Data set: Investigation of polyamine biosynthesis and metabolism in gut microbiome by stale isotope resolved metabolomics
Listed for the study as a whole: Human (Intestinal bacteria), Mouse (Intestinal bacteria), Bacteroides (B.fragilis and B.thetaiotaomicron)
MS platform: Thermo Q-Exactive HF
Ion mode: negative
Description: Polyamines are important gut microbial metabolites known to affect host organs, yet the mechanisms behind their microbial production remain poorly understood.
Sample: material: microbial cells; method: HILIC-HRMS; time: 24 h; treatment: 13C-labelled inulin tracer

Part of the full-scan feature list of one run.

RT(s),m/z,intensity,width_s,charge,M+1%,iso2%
680,241.9773,5.3e5,12,-,-,-
681,91.0197,5.3e6,4,-,-,-
681,101.0584,2.5e6,2,-,-,-
681,115.0740,1.8e6,3,-,-,-
681,68.9936,1.7e6,5,1,1,-
681,133.0118,1.6e6,7,-,-,-
681,78.9568,8.7e5,7,-,-,-
681,93.0322,8.1e5,4,-,-,-
681,88.9857,7.9e5,12,-,-,-
681,94.9782,7.1e5,2,-,-,-
682,61.9946,1.0e6,1,-,-,-
683,115.0740,1.4e6,2,-,-,-
683,60.9783,8.9e5,5,-,-,-
683,121.0270,5.8e5,2,-,-,-
683,61.0037,7.2e5,3,-,-,-
684,121.0270,5.9e5,2,-,-,-
685,65.0124,2.3e6,7,-,-,-
685,78.9568,9.7e5,3,-,-,-
685,93.0322,7.8e5,2,-,-,-
686,121.0270,7.1e5,2,-,-,-
687,91.0197,6.3e6,1,1,2,-
687,101.0584,3.1e6,5,-,-,-
687,115.0740,2.1e6,5,-,-,-
687,68.9936,2.0e6,5,-,-,-
687,88.9857,1.2e6,4,-,-,-
687,78.9568,1.2e6,2,-,-,-
687,94.9782,9.7e5,2,-,-,-
687,87.0428,9.6e5,6,-,-,-
687,84.0068,8.7e5,10,-,-,-
687,59.0118,8.6e5,16,-,-,-
687,121.0270,7.9e5,5,-,-,-
687,74.9885,3.6e5,8,-,-,-
690,199.9667,5.9e6,12,-,-,-
690,91.0197,5.8e6,3,-,-,-
690,101.0584,2.9e6,2,-,-,-
690,115.0740,1.8e6,2,-,-,-
690,78.9568,1.2e6,3,-,-,-
690,94.9782,8.0e5,3,-,-,-
690,201.9625,5.6e5,12,-,-,-
690,101.0584,1.6e6,2,-,-,-
690,65.0124,1.5e6,1,-,-,-
691,68.9935,1.9e6,4,-,-,-
692,96.9672,5.3e6,1,-,-,-
693,78.9568,6.4e5,1,-,-,-
693,96.9672,9.6e6,2,-,-,-
693,101.0584,2.5e6,4,-,-,-
693,68.9935,1.9e6,2,-,-,-
693,143.1052,7.2e5,12,-,-,-
693,93.0322,7.1e5,3,-,-,-
694,65.0124,2.4e6,5,-,-,-
695,91.0197,5.9e6,7,-,-,-
695,94.9782,8.5e5,1,-,-,-
695,87.0428,8.4e5,12,-,-,-
696,101.0584,2.9e6,5,-,-,-
696,68.9935,2.2e6,2,-,-,-
696,115.0740,2.1e6,5,-,-,-
696,88.9857,1.4e6,8,1,4,-
696,78.9568,1.3e6,4,-,-,-
696,121.0270,7.5e5,5,-,-,-
696,143.1052,6.6e5,10,-,-,-
697,65.0124,1.6e6,2,-,-,-
697,68.9936,1.2e6,2,-,-,-
699,65.0124,2.1e6,2,-,-,-
699,121.0270,6.7e5,1,-,-,-
699,96.9577,4.8e5,2,-,-,-
700,93.0322,5.7e5,2,-,-,-
700,96.9578,4.4e5,2,-,-,-
702,96.9672,7.6e6,1,-,-,-
702,91.0197,4.3e6,8,-,-,-
702,101.0584,2.4e6,4,-,-,-
702,65.0124,1.7e6,4,-,-,-
702,68.9936,1.6e6,3,-,-,-
702,78.9568,8.2e5,10,-,-,-
702,93.0322,7.7e5,2,-,-,-
703,194.9439,1.1e6,43,-,-,-
705,68.9935,1.1e6,1,-,-,-
705,61.0039,6.0e5,2,-,-,-
705,175.0334,4.5e5,20,1,15,-
705,398.0119,3.9e5,19,1,14,17
706,96.9672,5.1e6,4,-,-,-
706,115.0740,1.7e6,2,-,-,-
707,96.9672,4.7e6,1,-,-,-
710,68.9936,1.6e6,7,-,-,-
710,93.0322,7.5e5,7,-,-,-
711,91.0197,6.2e6,5,1,2,3
711,61.9862,4.3e6,32,-,-,-
711,101.0584,3.1e6,5,-,-,-
711,65.0124,2.2e6,7,-,-,-
711,61.9943,2.2e6,2,-,-,-
711,115.0740,2.1e6,9,-,-,-
711,165.0383,1.6e6,37,-,-,-
711,88.9857,1.5e6,4,-,-,-
711,78.9568,1.1e6,4,-,-,-
711,87.0428,9.4e5,20,-,-,-
711,121.0270,8.0e5,9,-,-,-
711,59.0118,7.4e5,17,-,-,-
711,143.1052,7.0e5,10,-,-,-
712,96.9672,5.8e6,2,-,-,-
712,65.0124,1.5e6,2,-,-,-
712,60.9785,8.9e5,2,-,-,-
713,60.9928,6.8e5,4,-,-,-
714,65.0124,1.7e6,4,-,-,-
714,68.9936,1.2e6,2,-,-,-
714,59.0118,5.9e5,6,-,-,-
715,91.0198,2.7e6,2,-,-,-
717,61.9943,1.5e6,2,-,-,-
717,96.9672,5.2e6,5,-,-,-
717,101.0584,2.1e6,7,-,-,-
717,68.9936,1.3e6,3,-,-,-
717,93.0322,6.4e5,7,-,-,-
717,61.9944,1.3e6,1,-,-,-
717,78.9568,6.3e5,1,-,-,-
719,115.0740,1.6e6,6,-,-,-
719,68.9936,1.5e6,2,-,-,-
719,88.9857,9.3e5,10,1,2,-
719,275.0860,5.5e5,8,1,10,-
719,78.9568,5.4e5,2,-,-,-
719,259.0199,4.0e5,13,-,-,-
719,65.0124,1.8e6,5,-,-,-
720,91.0197,2.5e6,2,-,-,-
720,121.0270,7.2e5,8,-,-,-
721,59.0118,6.3e5,2,-,-,-
722,78.9568,4.9e5,2,-,-,-
722,93.0322,5.5e5,2,-,-,-
723,65.0124,1.4e6,2,-,-,-
723,68.9936,1.3e6,3,-,-,-
723,87.0428,6.4e5,9,-,-,-
724,91.0197,3.0e6,3,-,-,-
725,96.9672,4.3e6,5,-,-,-
725,168.9786,1.6e6,3,-,-,-
725,59.0118,6.8e5,4,-,-,-
725,143.1052,6.0e5,6,-,-,-
726,216.9279,9.5e5,14,-,-,-
726,68.9936,1.2e6,2,-,-,-
727,61.9946,7.7e5,1,-,-,-
728,101.0584,2.7e6,4,-,-,-
728,65.0124,2.0e6,5,-,-,-
728,115.0740,1.6e6,3,-,-,-
728,68.9935,1.6e6,2,-,-,-
728,93.0322,7.7e5,3,1,8,-
728,84.0068,7.2e5,4,-,-,-
728,59.0118,7.0e5,3,-,-,-
729,87.0428,5.0e5,2,-,-,-
730,168.9786,2.3e6,5,-,-,-
731,96.9672,7.0e6,5,-,-,-
731,91.0197,4.9e6,9,1,2,-
731,65.0124,2.5e6,3,1,4,-
731,115.0740,1.9e6,5,-,-,-
731,68.9936,1.9e6,4,-,-,-
731,61.9943,1.6e6,5,-,-,-
731,88.9857,1.5e6,4,-,-,-
731,165.0383,1.4e6,3,-,-,-
731,62.9952,1.3e6,13,-,-,-
731,61.0038,1.0e6,2,-,-,-
731,78.9568,8.8e5,2,-,-,-
731,59.0118,8.6e5,5,-,-,-
731,60.9784,8.4e5,10,-,-,-
731,94.9782,7.1e5,23,-,-,-
732,96.9672,3.9e6,1,-,-,-
732,101.0584,1.8e6,2,-,-,-
733,168.9786,2.4e6,2,-,-,-
733,121.0270,7.2e5,7,-,-,-
733,143.1052,6.7e5,9,-,-,-
733,96.9672,5.1e6,1,-,-,-
733,91.0197,4.1e6,2,-,-,-
733,101.0584,2.3e6,7,-,-,-
733,65.0124,1.8e6,5,-,-,-
733,88.9857,1.3e6,3,1,3,-
733,78.9568,5.5e5,6,-,-,-
734,68.9936,1.4e6,5,-,-,-
737,168.9786,7.6e5,3,-,-,-
738,68.9935,1.6e6,3,-,-,-
738,88.9857,1.3e6,4,-,-,-
738,121.0270,8.1e5,5,1,8,-
738,93.0322,7.7e5,6,-,-,-
738,65.0124,1.5e6,3,-,-,-
738,59.0118,6.4e5,5,-,-,-
739,115.0740,1.8e6,4,-,-,-
739,88.9857,1.6e6,1,1,3,4
740,96.9672,5.0e6,6,-,-,-
740,91.0197,4.4e6,4,-,-,-
740,87.0428,7.8e5,4,-,-,-
740,59.0118,6.8e5,2,-,-,-
740,78.9568,5.9e5,4,-,-,-
741,91.0197,2.6e6,1,-,-,-
741,101.0584,1.7e6,2,-,-,-
741,65.0124,1.6e6,2,-,-,-
742,88.9858,8.8e5,3,-,-,-
743,65.0124,1.9e6,3,-,-,-
743,84.0067,5.7e5,1,-,-,-
743,115.0740,1.7e6,7,-,-,-
743,91.0197,2.6e6,3,-,-,-
743,121.0270,7.3e5,6,-,-,-
744,96.9577,3.6e6,2,-,-,-
744,96.9672,4.1e6,3,-,-,-
744,101.0584,2.2e6,3,-,-,-
744,88.9857,1.6e6,4,-,-,-
744,68.9935,1.5e6,4,-,-,-
744,87.0428,7.2e5,2,1,7,-
744,59.0118,6.8e5,2,-,-,-
